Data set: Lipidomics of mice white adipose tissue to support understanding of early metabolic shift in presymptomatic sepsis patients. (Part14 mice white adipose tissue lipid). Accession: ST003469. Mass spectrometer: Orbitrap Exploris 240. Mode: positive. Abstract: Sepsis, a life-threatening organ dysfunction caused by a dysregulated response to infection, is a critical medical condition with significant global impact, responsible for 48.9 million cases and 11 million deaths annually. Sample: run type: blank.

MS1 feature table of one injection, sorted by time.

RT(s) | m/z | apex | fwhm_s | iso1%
897 | 869.144 | 1.4e5 | 7 | -
897 | 753.061 | 1.3e5 | 21 | -
897 | 662.498 | 1.1e5 | 7 | -
897 | 761.467 | 1.1e5 | 94 | -
897 | 1007.726 | 1.1e5 | 23 | -
897 | 382.316 | 1.0e5 | 166 | -
897 | 549.416 | 9.9e4 | 12 | -
897 | 281.905 | 9.7e4 | 29 | -
897 | 389.112 | 9.3e4 | 6 | -
897 | 584.358 | 8.9e4 | 9 | -
897 | 227.451 | 8.0e4 | 9 | -
897 | 639.397 | 7.9e4 | 9 | -
897 | 710.518 | 7.7e4 | 11 | -
897 | 835.222 | 6.9e4 | 16 | -
897 | 465.128 | 6.8e4 | 46 | -
897 | 897.666 | 1.5e5 | 19 | -
897 | 839.625 | 1.2e5 | 13 | -
897 | 784.574 | 1.1e5 | 5 | -
897 | 980.594 | 9.1e4 | 60 | -
897 | 797.928 | 8.8e4 | 11 | -
897 | 776.572 | 8.4e4 | 28 | -
897 | 1014.252 | 8.3e4 | 9 | -
898 | 810.602 | 1.7e5 | 14 | -
898 | 527.435 | 1.3e5 | 55 | -
898 | 602.448 | 1.1e5 | 119 | -
898 | 875.986 | 8.7e4 | 9 | -
898 | 672.525 | 5.8e4 | 7 | -
899 | 565.355 | 1.2e5 | 11 | -
899 | 726.532 | 1.0e5 | 9 | -
899 | 926.687 | 9.6e4 | 34 | -
899 | 615.455 | 7.7e4 | 20 | -
899 | 609.881 | 7.0e4 | 14 | -
899 | 601.374 | 6.4e4 | 6 | -
899 | 731.536 | 1.1e5 | 4 | -
899 | 688.521 | 8.1e4 | 94 | -
900 | 357.927 | 6.3e4 | 18 | -
901 | 868.644 | 1.5e5 | 5 | -
901 | 305.303 | 6.0e4 | 14 | -
901 | 779.246 | 1.1e5 | 7 | -
901 | 914.347 | 8.4e4 | 7 | -
901 | 469.296 | 8.0e4 | 18 | -
901 | 820.600 | 7.7e4 | 5 | -
901 | 450.415 | 7.7e4 | 51 | -
901 | 535.335 | 7.0e4 | 10 | -
901 | 494.441 | 5.8e4 | 4 | -
901 | 413.266 | 5.6e4 | 8 | -
902 | 796.702 | 9.6e4 | 9 | -
902 | 690.573 | 6.2e4 | 9 | -
902 | 584.438 | 6.1e4 | 11 | -
902 | 701.860 | 5.8e4 | 5 | -
902 | 565.603 | 5.5e4 | 8 | -
902 | 703.508 | 5.1e4 | 5 | -
903 | 720.538 | 1.6e5 | 19 | -
903 | 612.375 | 8.6e4 | 55 | -
903 | 687.506 | 7.3e4 | 11 | -
903 | 810.717 | 7.3e4 | 7 | -
903 | 834.222 | 6.5e4 | 10 | -
903 | 953.376 | 6.0e4 | 9 | -
903 | 402.358 | 5.5e4 | 5 | -
903 | 287.200 | 5.5e4 | 16 | -
903 | 745.457 | 5.2e4 | 6 | -
903 | 730.535 | 1.3e5 | 5 | -
903 | 643.151 | 8.0e4 | 33 | -
903 | 631.193 | 7.0e4 | 56 | -
903 | 779.582 | 5.7e4 | 7 | -
903 | 972.723 | 5.7e4 | 3 | -
903 | 865.529 | 5.6e4 | 8 | -
904 | 565.855 | 7.2e4 | 25 | -
904 | 1013.748 | 6.4e4 | 7 | -
904 | 573.860 | 4.8e4 | 5 | -
905 | 1336.410 | 1.9e5 | 4 | 117
905 | 757.556 | 1.1e5 | 12 | -
905 | 699.515 | 8.9e4 | 3 | -
905 | 876.635 | 6.6e4 | 9 | -
905 | 921.313 | 1.5e5 | 6 | 93
905 | 920.311 | 1.5e5 | 5 | -
905 | 696.686 | 1.1e5 | 11 | 44
905 | 587.868 | 8.9e4 | 15 | -
905 | 762.560 | 8.2e4 | 8 | -
905 | 497.424 | 6.8e4 | 21 | -
905 | 584.358 | 6.1e4 | 47 | -
905 | 927.687 | 5.9e4 | 4 | -
905 | 1130.333 | 5.8e4 | 7 | -
905 | 465.128 | 5.7e4 | 6 | -
905 | 241.203 | 5.6e4 | 3 | -
906 | 333.300 | 7.4e4 | 6 | -
906 | 718.675 | 7.0e4 | 3 | -
906 | 611.185 | 6.6e4 | 9 | -
906 | 436.400 | 6.3e4 | 66 | -
906 | 648.562 | 6.2e4 | 13 | -
906 | 836.217 | 5.8e4 | 11 | -
907 | 927.189 | 1.1e5 | 36 | -
907 | 631.393 | 8.1e4 | 30 | -
907 | 569.433 | 6.9e4 | 51 | -
907 | 661.497 | 6.7e4 | 7 | -
907 | 1035.681 | 6.5e4 | 44 | -
907 | 726.660 | 6.3e4 | 16 | -
907 | 595.372 | 5.8e4 | 5 | -
907 | 628.465 | 5.7e4 | 12 | -
907 | 716.521 | 1.2e5 | 7 | -
